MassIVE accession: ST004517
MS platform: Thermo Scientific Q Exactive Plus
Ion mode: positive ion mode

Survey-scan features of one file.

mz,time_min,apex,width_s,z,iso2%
188.115,1.27,1.0e6,3,-,-
233.113,1.27,9.8e5,3,-,-
205.071,1.27,9.7e5,3,-,-
201.087,1.27,9.7e5,3,-,-
226.119,1.27,9.4e5,3,-,-
138.049,1.27,9.4e5,2,-,-
290.134,1.27,9.3e5,3,-,-
240.109,1.27,9.2e5,3,-,-
107.070,1.27,9.2e5,3,-,-
289.091,1.27,9.0e5,3,-,-
275.124,1.27,8.9e5,3,-,-
416.177,1.27,8.7e5,3,-,-
184.060,1.27,8.5e5,3,-,-
213.123,1.27,8.4e5,9,-,-
103.039,1.27,8.4e5,4,-,-
140.034,1.27,8.3e5,2,-,-
413.122,1.27,7.9e5,3,-,-
349.160,1.27,7.9e5,3,-,-
259.129,1.27,7.8e5,2,-,-
298.113,1.27,7.8e5,4,-,-
320.145,1.27,7.7e5,3,-,-
265.092,1.27,7.7e5,3,-,-
175.108,1.27,7.7e5,4,-,-
170.081,1.27,7.6e5,3,-,-
331.113,1.27,7.5e5,3,-,-
263.076,1.27,7.4e5,3,-,-
186.118,1.27,7.1e5,2,-,-
312.111,1.27,7.1e5,2,-,-
259.092,1.27,7.1e5,2,-,-
208.064,1.27,7.0e5,2,-,-
218.102,1.27,7.0e5,3,-,-
148.097,1.27,6.8e5,3,-,-
246.134,1.27,6.7e5,3,-,-
292.102,1.27,6.7e5,3,-,-
351.176,1.27,6.6e5,2,-,-
159.113,1.27,6.6e5,3,-,-
270.118,1.27,6.5e5,3,-,-
115.039,1.27,6.4e5,4,-,-
361.171,1.27,6.3e5,3,-,-
186.076,1.27,6.2e5,3,-,-
348.140,1.27,6.2e5,3,-,-
402.161,1.27,6.0e5,4,-,-
245.150,1.27,6.0e5,2,-,-
362.155,1.27,6.0e5,3,-,-
347.156,1.27,5.9e5,3,-,-
272.113,1.27,5.9e5,3,-,-
116.053,1.27,5.9e5,3,-,-
104.071,1.27,5.8e5,3,-,-
247.092,1.27,5.7e5,2,-,-
290.123,1.27,5.7e5,3,-,-
271.081,1.27,5.7e5,3,-,-
206.102,1.27,5.6e5,3,-,-
286.186,1.27,5.5e5,4,-,-
112.039,1.27,5.5e5,3,-,-
307.102,1.27,5.5e5,3,-,-
381.186,1.27,5.4e5,3,-,-
442.191,1.27,5.4e5,3,-,-
114.055,1.27,5.3e5,4,-,-
106.050,1.27,5.3e5,3,-,-
240.086,1.27,5.2e5,2,-,-
318.130,1.27,5.2e5,3,-,-
258.108,1.27,5.1e5,3,-,-
228.098,1.27,5.1e5,3,-,-
390.178,1.27,4.9e5,4,-,-
266.069,1.27,4.9e5,3,-,-
158.045,1.27,4.8e5,3,-,-
247.081,1.27,4.8e5,3,-,-
111.044,1.27,4.7e5,3,-,-
334.160,1.27,4.7e5,5,-,-
190.107,1.27,4.7e5,3,-,-
212.092,1.27,4.7e5,2,-,-
144.065,1.27,4.6e5,4,-,-
189.087,1.27,4.5e5,2,-,-
263.110,1.27,4.5e5,4,-,-
128.107,1.27,4.5e5,3,-,-
315.155,1.27,4.3e5,2,-,-
220.118,1.27,4.3e5,3,-,-
206.066,1.27,4.3e5,3,-,-
432.171,1.27,4.3e5,3,-,-
126.055,1.27,4.2e5,4,-,-
174.113,1.27,4.2e5,3,-,-
233.982,1.27,4.2e5,4,-,-
564.213,1.27,4.1e5,3,-,-
268.093,1.30,2.7e6,3,1,-
190.071,1.31,1.9e6,4,-,-
269.161,1.33,1.6e6,6,1,-
288.119,1.33,6.2e5,6,-,-
143.070,1.34,1.1e6,6,-,-
161.081,1.34,7.1e5,5,-,-
260.197,1.34,6.7e5,5,-,-
119.049,1.35,2.5e6,5,1,-
147.044,1.35,2.1e6,5,1,-
223.020,1.35,1.8e6,6,1,10
91.054,1.35,1.7e6,6,1,-
337.146,1.35,1.0e6,6,1,-
268.104,1.35,9.3e5,5,1,-
95.049,1.35,9.2e5,5,-,-
315.165,1.35,4.5e5,9,-,-
205.118,1.37,3.1e6,5,1,-
120.081,1.38,3.5e6,21,1,-
259.092,1.38,9.3e5,5,-,-
264.090,1.38,5.1e5,5,-,-
176.092,1.39,9.9e5,5,-,-
441.153,1.39,8.5e5,7,1,-
260.160,1.39,8.3e5,9,1,-
159.149,1.39,6.5e5,5,-,-
265.085,1.42,3.3e6,5,1,4
232.129,1.42,1.6e6,5,1,-
221.092,1.42,1.5e6,5,-,-
254.160,1.42,9.0e5,17,1,-
240.180,1.42,7.4e5,41,-,-
246.145,1.43,2.1e6,6,1,-
159.029,1.43,1.2e6,6,-,-
286.139,1.43,6.9e5,9,1,-
252.109,1.43,4.3e5,6,-,-
284.099,1.46,3.6e6,5,1,-
213.979,1.46,9.0e5,7,1,12
226.155,1.46,8.9e5,4,-,-
362.155,1.46,5.2e5,6,-,-
294.118,1.46,4.0e5,5,-,-
188.055,1.47,6.1e5,5,-,-
340.132,1.47,5.6e5,4,-,-
170.045,1.47,4.1e5,5,-,-
233.149,1.48,2.3e6,5,1,-
269.088,1.48,1.8e6,5,1,-
162.055,1.48,8.1e5,6,-,-
260.197,1.48,6.9e5,5,-,-
132.096,1.48,6.6e5,9,-,-
113.060,1.48,6.3e5,630,-,-
407.998,1.48,4.1e5,6,-,-
175.108,1.50,3.7e6,5,1,-
129.102,1.50,4.2e5,6,-,-
121.065,1.51,2.8e6,6,1,-
219.134,1.51,2.0e6,6,1,-
138.091,1.51,8.1e5,6,-,-
426.153,1.52,1.8e6,13,1,-
304.150,1.52,1.0e6,13,-,-
151.061,1.54,1.0e6,6,-,-
247.129,1.56,2.1e6,6,1,-
212.103,1.56,7.1e5,6,-,-
132.108,1.56,6.3e5,6,-,-
294.154,1.58,2.3e6,15,1,-
176.037,1.58,9.4e5,9,1,-
229.118,1.58,9.3e5,6,1,-
276.144,1.58,3.9e5,13,1,-
230.102,1.59,6.7e5,8,1,-
456.207,1.60,5.0e5,8,1,-
261.144,1.62,1.1e6,7,-,-
207.080,1.62,4.7e5,5,-,-
152.057,1.63,2.9e6,5,1,-
268.104,1.63,1.2e6,6,1,-
257.113,1.63,6.8e5,8,1,-
278.117,1.63,4.4e5,5,-,-
127.050,1.64,6.6e5,8,-,-
153.066,1.65,4.1e5,8,-,-
233.113,1.66,3.3e6,6,1,-
88.076,1.71,3.2e6,27,-,-
180.088,1.80,1.3e6,9,1,-
221.092,1.80,4.7e5,6,1,-
196.154,1.82,3.1e6,8,1,-
168.123,1.82,1.3e6,7,1,-
89.060,1.83,6.0e5,23,-,-
182.102,1.84,5.1e5,7,-,-
165.076,1.84,4.6e5,7,-,-
210.134,1.85,9.4e5,7,1,-
434.189,1.89,1.5e6,6,1,9
348.140,1.94,2.4e6,6,1,3
203.139,1.95,9.7e5,7,1,-
233.113,1.98,4.4e5,8,1,-
290.134,1.99,1.2e6,7,1,3
405.161,1.99,7.2e5,7,1,-
89.079,2.05,2.8e6,13,1,-
239.102,2.08,4.7e5,6,1,-
226.119,2.16,3.9e5,9,1,-
100.112,2.29,7.0e5,653,-,-
217.155,2.30,2.7e6,7,1,-
247.129,2.34,8.9e5,17,1,-
297.108,2.41,2.5e6,8,1,2
215.139,2.44,1.0e6,35,1,-
279.101,2.46,1.3e6,8,1,4
101.079,2.59,1.6e6,14,1,-
127.050,2.59,1.3e6,10,1,-
166.079,2.64,7.9e5,11,-,-
113.964,2.66,1.4e6,235,-,-
328.139,2.66,8.4e5,15,1,-
231.170,2.66,4.6e5,36,-,-
98.512,2.67,2.4e6,624,-,-
131.049,2.67,1.2e6,10,1,-
107.049,2.67,8.7e5,16,1,-
158.961,2.67,8.7e5,248,-,-
149.060,2.67,7.8e5,10,1,-
167.083,2.67,4.4e5,8,-,-
166.092,2.70,8.0e5,8,-,-
120.084,2.70,4.4e5,4,-,-
139.982,2.70,4.8e5,243,-,-
219.134,2.74,1.4e6,8,-,-
408.197,2.79,5.9e5,15,1,-
254.160,2.81,1.7e6,10,1,-
191.091,2.81,9.4e5,10,1,-
246.145,2.92,1.2e6,8,1,-
260.160,2.94,1.0e6,9,1,-
203.139,2.99,2.7e6,8,1,-
158.081,3.07,1.2e6,32,1,-
88.076,3.14,2.0e6,8,-,-
228.050,3.14,1.7e6,9,1,-
362.155,3.15,1.0e6,8,1,-
272.160,3.16,5.6e5,10,1,-
227.103,3.17,2.9e6,9,1,-
233.150,3.17,9.6e5,8,1,-
219.134,3.19,1.1e6,7,1,-
205.097,3.19,6.5e5,88,1,-
189.123,3.20,3.0e6,8,1,-
188.071,3.23,4.1e5,87,1,-
246.145,3.30,4.5e5,9,1,-
271.081,3.33,5.9e5,14,1,-
261.144,3.34,9.9e5,9,1,-
212.149,3.36,8.2e5,12,1,-
220.118,3.38,1.4e6,10,1,-
260.160,3.44,6.2e5,9,1,-
209.102,3.49,2.1e6,9,1,2
268.139,3.55,4.4e5,6,1,-
203.139,3.62,1.4e6,7,1,-
91.039,3.62,5.5e5,13,-,-
88.076,3.65,2.2e6,28,-,-
189.123,3.67,2.9e6,7,1,-
233.150,3.68,8.7e5,7,1,-
312.130,3.81,2.0e6,6,1,2
118.086,3.87,2.5e6,107,-,-
261.144,3.89,2.6e6,5,1,1
243.134,3.89,8.6e5,5,1,-
254.993,3.89,6.7e5,6,-,-
105.070,3.91,3.6e6,5,-,-
279.134,3.91,2.3e6,7,1,1
122.096,3.96,2.7e6,6,1,-
364.153,3.96,1.1e6,5,1,3
106.073,3.96,4.5e5,5,-,-
100.076,3.96,1.4e6,140,-,-
359.091,4.02,1.2e6,11,1,4
356.120,4.03,6.1e5,3,1,-
231.170,4.06,3.3e6,5,1,-
88.076,4.06,2.3e6,17,-,-
175.123,4.07,9.2e5,5,1,-
387.187,4.08,7.0e5,7,1,-
449.188,4.11,5.7e5,4,1,-
88.076,4.16,2.4e6,5,-,-
304.150,4.17,1.0e6,6,1,-
362.155,4.27,4.4e5,6,1,-
253.118,4.30,4.2e5,5,1,-
235.118,4.31,2.6e6,4,1,-
88.076,4.31,2.4e6,7,-,-
367.150,4.33,2.1e6,10,1,3
375.187,4.34,5.2e5,6,1,-
280.129,4.37,6.1e5,4,1,-
312.165,4.37,4.6e5,7,1,-
247.129,4.40,1.5e6,5,1,-
474.173,4.40,9.0e5,4,1,-
271.081,4.41,9.8e5,10,-,-
255.134,4.41,5.6e5,5,1,-
450.160,4.41,5.4e5,8,1,-
346.197,4.42,3.9e5,5,-,-
146.118,4.44,6.1e5,5,-,-
267.170,4.44,4.9e5,4,-,-
88.076,4.45,2.6e6,11,-,-
294.145,4.45,5.3e5,4,1,-
261.144,4.46,1.2e6,5,1,-
261.131,4.46,5.9e5,6,-,-
298.097,4.46,4.4e5,5,-,-
211.108,4.46,4.1e5,5,-,-
223.108,4.48,2.0e6,4,1,-
490.229,4.48,1.2e6,5,1,-
364.153,4.48,1.0e6,4,1,-
348.176,4.48,7.1e5,8,1,-
133.086,4.48,5.3e5,6,-,-
376.171,4.49,4.9e5,7,1,-
409.186,4.50,1.4e6,4,1,-
146.060,4.50,9.8e5,4,1,-
144.081,4.50,8.1e5,20,-,-
118.065,4.50,6.5e5,5,-,-
393.223,4.50,4.9e5,9,1,-
159.092,4.52,8.9e5,4,-,-
132.081,4.52,5.2e5,4,-,-
130.065,4.52,4.4e5,5,-,-
275.110,4.53,1.4e6,4,1,-
88.076,4.55,2.6e6,8,-,-
332.181,4.55,6.8e5,6,1,-
237.123,4.59,4.3e5,4,1,-
312.165,4.62,1.4e6,3,1,-
284.134,4.62,1.0e6,3,1,-
289.089,4.62,8.6e5,3,1,-
209.138,4.64,2.9e6,7,1,-
254.196,4.64,2.2e6,6,1,-
316.196,4.64,1.0e6,12,1,-
88.076,4.68,2.4e6,3,-,-
261.145,4.69,1.9e6,4,1,-
289.071,4.71,7.5e5,4,1,-
229.118,4.72,9.2e5,5,1,-
187.144,4.72,6.1e5,5,1,-
375.187,4.76,1.0e6,4,1,-
579.149,4.80,1.3e6,4,1,8
231.170,4.82,3.2e6,4,1,-
268.175,4.85,1.5e6,6,1,-
223.118,4.85,1.3e6,5,1,-
240.144,4.85,1.1e6,5,1,-
138.055,4.88,4.1e5,7,-,-
413.141,4.88,4.0e5,3,-,-
307.081,4.89,1.2e6,4,1,-
433.229,4.94,5.1e5,4,1,-
265.143,4.94,4.8e5,4,-,-
279.144,4.95,1.3e6,4,1,-
307.679,4.95,8.5e5,9,2,-
207.101,4.95,6.1e5,4,1,-
388.705,4.95,5.8e5,11,2,-
632.361,4.95,4.9e5,7,1,-
88.076,4.99,2.7e6,30,-,-
357.177,5.01,1.4e6,4,1,-
305.157,5.03,1.1e6,5,1,-
309.097,5.04,1.1e6,3,1,-
427.207,5.04,1.0e6,8,1,-
89.060,5.04,4.4e5,16,-,-
346.233,5.04,4.1e5,4,-,-
346.197,5.05,6.4e5,4,1,-
579.149,5.06,6.4e5,5,1,-
161.107,5.10,3.4e6,4,1,-
360.222,5.13,1.2e6,8,1,-
319.136,5.13,1.0e6,3,1,-
265.155,5.13,6.2e5,7,1,-
295.129,5.15,3.4e6,4,1,2
342.176,5.22,4.1e5,3,-,-
328.160,5.23,1.7e6,3,1,-
356.191,5.23,1.0e6,3,1,-
333.115,5.23,7.7e5,3,1,-
253.164,5.24,3.4e6,6,1,-
291.086,5.24,1.8e6,6,1,-
346.197,5.24,5.5e5,4,1,-
298.222,5.25,1.9e6,7,1,-
270.191,5.25,1.7e6,6,1,-
261.087,5.27,5.0e5,4,1,-
115.095,5.28,2.9e6,50,-,-
357.176,5.28,1.2e6,4,1,-
263.103,5.31,2.7e6,4,1,-
409.172,5.35,5.5e5,4,1,-
288.192,5.35,4.9e5,9,1,-
88.076,5.37,2.7e6,22,-,-
569.291,5.37,9.1e5,6,1,6
378.202,5.37,6.7e5,5,1,-
217.097,5.41,7.5e5,4,1,-
295.165,5.41,3.9e5,4,1,-
323.170,5.44,8.4e5,4,1,-
407.239,5.47,1.1e6,9,1,4
298.150,5.47,5.1e5,6,1,-
349.183,5.48,9.9e5,4,1,-
401.203,5.51,7.3e5,8,1,-
404.249,5.53,1.1e6,8,1,4
312.202,5.54,2.4e6,4,1,-
372.186,5.54,1.2e6,6,1,-
400.218,5.54,7.1e5,8,1,-
345.214,5.54,5.5e5,7,1,-
261.087,5.54,5.3e5,3,1,-
263.139,5.55,2.3e6,30,1,-
320.124,5.55,2.0e6,4,1,-
267.144,5.55,1.5e6,4,1,-
265.155,5.55,1.1e6,4,1,-
239.149,5.55,8.5e5,8,1,-
223.154,5.56,4.3e5,13,-,-
293.102,5.58,7.7e5,26,-,-
255.134,5.58,6.7e5,4,-,-
341.181,5.59,3.0e6,3,1,-
363.163,5.59,7.2e5,4,1,-
88.076,5.60,2.6e6,4,-,-
318.202,5.60,6.9e5,4,1,-
288.192,5.60,5.6e5,5,1,-
328.223,5.63,4.2e5,7,1,-
265.118,5.64,1.1e6,4,1,5
209.117,5.64,6.3e5,5,1,-
227.128,5.64,5.4e5,5,1,-
306.118,5.64,3.9e5,4,1,-
88.076,5.66,2.7e6,8,-,-
114.089,5.67,4.9e5,3,-,-
158.097,5.68,4.0e5,13,1,-
372.186,5.70,1.2e6,3,-,-
302.207,5.70,5.3e5,5,1,-
297.191,5.72,1.6e6,6,1,-
342.249,5.72,1.1e6,5,1,-
209.154,5.72,4.0e5,4,1,-
346.197,5.81,8.1e5,5,1,-
306.118,5.82,4.1e5,4,-,-
367.196,5.83,7.9e5,4,1,-
227.128,5.83,4.6e5,4,-,-
193.143,5.85,8.9e5,6,1,-
373.059,5.85,5.2e5,4,1,-
88.076,5.86,2.7e6,7,-,-
393.209,5.86,9.4e5,5,1,-
448.275,5.87,9.8e5,9,1,4
337.187,5.88,5.5e5,3,1,-
425.191,5.88,4.5e5,9,1,-
185.117,5.88,3.9e5,4,-,-
328.223,5.89,6.3e5,5,1,-
643.150,5.90,7.4e5,3,1,7
360.213,5.91,5.2e5,9,1,-
349.092,5.91,3.9e5,3,1,-
